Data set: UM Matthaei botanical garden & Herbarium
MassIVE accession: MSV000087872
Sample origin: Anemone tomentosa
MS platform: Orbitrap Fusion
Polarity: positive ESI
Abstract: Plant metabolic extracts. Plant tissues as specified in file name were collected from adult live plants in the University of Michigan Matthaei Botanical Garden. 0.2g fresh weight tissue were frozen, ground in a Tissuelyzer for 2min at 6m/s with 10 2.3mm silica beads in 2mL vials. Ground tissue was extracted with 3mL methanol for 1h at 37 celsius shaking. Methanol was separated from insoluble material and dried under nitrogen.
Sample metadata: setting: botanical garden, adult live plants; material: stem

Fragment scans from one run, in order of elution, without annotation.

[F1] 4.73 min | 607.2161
MZ | 176.045 | 275.089 | 289.690 | 324.096 | 334.900 | 334.939 | 355.115 | 556.640 | 561.162 | 607.222
INTENSITY | 0.052 | 0.087 | 0.053 | 0.117 | 0.126 | 0.099 | 1.000 | 0.059 | 0.183 | 0.221

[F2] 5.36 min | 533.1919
MZ | 219.018 | 231.018 | 249.028 | 267.039 | 277.022 | 291.039 | 334.943 | 334.984 | 367.143 | 487.185
INTENSITY | 0.083 | 0.150 | 0.501 | 0.074 | 0.069 | 0.967 | 0.083 | 0.130 | 0.164 | 1.000

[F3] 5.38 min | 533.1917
MZ | 201.007 | 231.017 | 249.028 | 267.039 | 277.023 | 291.039 | 334.953 | 337.045 | 367.143 | 487.185
INTENSITY | 0.086 | 0.106 | 0.477 | 0.069 | 0.065 | 1.000 | 0.073 | 0.062 | 0.211 | 0.752

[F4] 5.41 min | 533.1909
MZ | 170.997 | 231.018 | 249.028 | 277.023 | 291.039 | 309.050 | 337.044 | 355.142 | 367.144 | 487.186
INTENSITY | 0.076 | 0.161 | 0.430 | 0.094 | 1.000 | 0.145 | 0.112 | 0.120 | 0.132 | 0.739

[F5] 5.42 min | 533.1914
MZ | 231.018 | 249.028 | 277.022 | 291.039 | 309.049 | 334.939 | 334.981 | 337.044 | 397.065 | 487.185
INTENSITY | 0.191 | 0.245 | 0.088 | 1.000 | 0.201 | 0.170 | 0.191 | 0.127 | 0.113 | 0.431

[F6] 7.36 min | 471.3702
MZ | 153.004 | 155.019 | 171.014 | 194.941 | 217.957 | 221.102 | 239.113 | 425.343 | 453.355 | 471.369
INTENSITY | 0.145 | 0.074 | 1.000 | 0.054 | 0.067 | 0.112 | 0.672 | 0.124 | 0.055 | 0.377

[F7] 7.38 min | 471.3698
MZ | 83.086 | 97.102 | 153.004 | 155.020 | 171.014 | 221.102 | 239.113 | 405.286 | 453.358 | 471.370
INTENSITY | 0.049 | 0.045 | 0.134 | 0.082 | 1.000 | 0.106 | 0.715 | 0.053 | 0.051 | 0.336

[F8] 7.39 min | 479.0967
MZ | 131.034 | 154.837 | 217.014 | 293.047 | 303.050 | 397.086 | 399.312 | 402.056 | 417.152 | 479.096
INTENSITY | 0.012 | 0.009 | 0.008 | 0.013 | 0.117 | 0.017 | 0.017 | 0.110 | 0.011 | 1.000

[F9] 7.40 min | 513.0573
MZ | 177.055 | 194.940 | 212.949 | 217.957 | 218.957 | 235.967 | 404.047 | 436.018 | 508.672 | 513.057
INTENSITY | 0.089 | 0.034 | 0.016 | 0.068 | 0.035 | 0.015 | 0.011 | 0.128 | 0.011 | 1.000

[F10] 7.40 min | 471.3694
MZ | 97.102 | 153.003 | 155.019 | 171.014 | 194.030 | 221.102 | 239.113 | 405.285 | 453.360 | 471.369
INTENSITY | 0.045 | 0.103 | 0.095 | 1.000 | 0.044 | 0.099 | 0.724 | 0.045 | 0.053 | 0.411

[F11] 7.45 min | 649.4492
MZ | 131.107 | 177.088 | 193.120 | 207.099 | 223.130 | 253.141 | 269.172 | 283.152 | 299.184 | 369.225
INTENSITY | 0.045 | 0.922 | 0.373 | 0.504 | 1.000 | 0.644 | 0.101 | 0.057 | 0.084 | 0.043

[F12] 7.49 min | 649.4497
MZ | 131.107 | 177.088 | 193.120 | 207.099 | 223.130 | 253.141 | 269.172 | 283.151 | 299.183 | 369.224
INTENSITY | 0.045 | 0.920 | 0.346 | 0.504 | 1.000 | 0.635 | 0.079 | 0.045 | 0.089 | 0.048

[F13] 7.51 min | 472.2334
MZ | 135.080 | 153.004 | 171.014 | 172.014 | 173.096 | 191.107 | 221.101 | 239.113 | 240.115 | 305.138
INTENSITY | 0.052 | 0.026 | 0.314 | 0.120 | 0.120 | 1.000 | 0.026 | 0.173 | 0.148 | 0.167

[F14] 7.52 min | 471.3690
MZ | 69.071 | 97.102 | 153.003 | 155.019 | 171.014 | 221.102 | 239.113 | 262.129 | 405.285 | 471.369
INTENSITY | 0.046 | 0.047 | 0.134 | 0.088 | 1.000 | 0.094 | 0.658 | 0.045 | 0.041 | 0.363

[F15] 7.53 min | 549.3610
MZ | 163.073 | 177.088 | 179.104 | 207.099 | 223.130 | 239.125 | 253.141 | 269.136 | 283.151 | 315.178
INTENSITY | 0.366 | 0.998 | 0.125 | 1.000 | 0.461 | 0.259 | 0.705 | 0.164 | 0.130 | 0.127

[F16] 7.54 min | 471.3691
MZ | 69.071 | 83.086 | 153.004 | 155.019 | 171.014 | 194.030 | 221.103 | 239.113 | 453.359 | 471.369
INTENSITY | 0.045 | 0.051 | 0.146 | 0.087 | 1.000 | 0.051 | 0.097 | 0.666 | 0.060 | 0.384

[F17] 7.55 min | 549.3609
MZ | 163.073 | 177.088 | 179.104 | 207.099 | 223.130 | 239.125 | 253.141 | 269.135 | 283.151 | 315.177
INTENSITY | 0.391 | 1.000 | 0.117 | 0.979 | 0.466 | 0.270 | 0.799 | 0.214 | 0.115 | 0.115

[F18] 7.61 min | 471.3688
MZ | 83.086 | 153.003 | 155.019 | 171.014 | 194.030 | 221.102 | 239.113 | 262.129 | 405.285 | 471.369
INTENSITY | 0.054 | 0.137 | 0.095 | 1.000 | 0.048 | 0.100 | 0.686 | 0.045 | 0.050 | 0.387

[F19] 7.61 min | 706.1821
MZ | 70.956 | 82.914 | 137.861 | 206.978 | 598.545 | 636.489 | 646.158 | 648.175 | 674.155 | 706.182
INTENSITY | 0.021 | 0.029 | 0.023 | 0.027 | 0.032 | 0.030 | 0.155 | 0.051 | 0.258 | 1.000

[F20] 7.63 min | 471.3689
MZ | 83.086 | 97.102 | 153.003 | 155.019 | 171.014 | 194.030 | 221.103 | 239.113 | 405.285 | 471.370
INTENSITY | 0.050 | 0.050 | 0.132 | 0.078 | 1.000 | 0.047 | 0.087 | 0.703 | 0.048 | 0.393

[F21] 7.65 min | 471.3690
MZ | 83.086 | 153.003 | 155.019 | 171.014 | 194.030 | 221.103 | 239.113 | 262.129 | 405.285 | 471.369
INTENSITY | 0.049 | 0.132 | 0.092 | 1.000 | 0.045 | 0.099 | 0.663 | 0.046 | 0.044 | 0.385

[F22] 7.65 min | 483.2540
MZ | 62.060 | 171.012 | 341.305 | 342.308 | 393.225 | 407.198 | 423.233 | 439.227 | 455.257 | 483.255
INTENSITY | 0.017 | 0.013 | 0.012 | 0.093 | 0.021 | 0.014 | 0.887 | 0.015 | 0.012 | 1.000

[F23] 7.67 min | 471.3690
MZ | 83.086 | 153.003 | 155.019 | 171.014 | 194.030 | 221.102 | 239.113 | 405.285 | 453.359 | 471.369
INTENSITY | 0.048 | 0.132 | 0.093 | 1.000 | 0.049 | 0.097 | 0.688 | 0.047 | 0.045 | 0.401

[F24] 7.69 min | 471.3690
MZ | 83.086 | 97.102 | 153.003 | 155.019 | 171.014 | 194.030 | 221.102 | 239.113 | 405.285 | 471.369
INTENSITY | 0.054 | 0.048 | 0.136 | 0.094 | 1.000 | 0.048 | 0.096 | 0.687 | 0.048 | 0.373

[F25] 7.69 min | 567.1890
MZ | 95.086 | 119.086 | 134.982 | 191.044 | 443.124 | 475.150 | 511.126 | 531.212 | 531.293 | 567.189
INTENSITY | 0.017 | 0.021 | 0.022 | 0.144 | 0.018 | 0.072 | 0.038 | 0.425 | 0.020 | 1.000

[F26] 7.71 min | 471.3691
MZ | 83.086 | 97.102 | 153.003 | 155.019 | 171.014 | 194.030 | 221.102 | 239.113 | 262.129 | 471.369
INTENSITY | 0.055 | 0.048 | 0.134 | 0.083 | 1.000 | 0.049 | 0.094 | 0.636 | 0.043 | 0.328

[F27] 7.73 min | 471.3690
MZ | 83.086 | 97.102 | 153.003 | 155.019 | 171.014 | 194.030 | 221.102 | 239.113 | 262.129 | 471.369
INTENSITY | 0.057 | 0.050 | 0.143 | 0.090 | 1.000 | 0.054 | 0.105 | 0.665 | 0.054 | 0.381

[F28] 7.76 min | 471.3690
MZ | 83.086 | 153.003 | 155.019 | 171.014 | 194.030 | 221.102 | 239.113 | 405.285 | 453.358 | 471.369
INTENSITY | 0.048 | 0.144 | 0.083 | 1.000 | 0.045 | 0.098 | 0.666 | 0.047 | 0.045 | 0.358

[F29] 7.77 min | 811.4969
MZ | 69.045 | 73.029 | 184.073 | 243.082 | 317.209 | 517.277 | 535.287 | 770.517 | 770.669 | 811.495
INTENSITY | 0.031 | 0.013 | 0.030 | 0.013 | 0.017 | 0.316 | 0.124 | 0.025 | 0.016 | 1.000

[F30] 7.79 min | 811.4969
MZ | 69.045 | 184.073 | 229.003 | 243.084 | 517.278 | 535.287 | 746.319 | 770.517 | 770.671 | 811.495
INTENSITY | 0.034 | 0.044 | 0.015 | 0.015 | 0.325 | 0.117 | 0.017 | 0.016 | 0.024 | 1.000
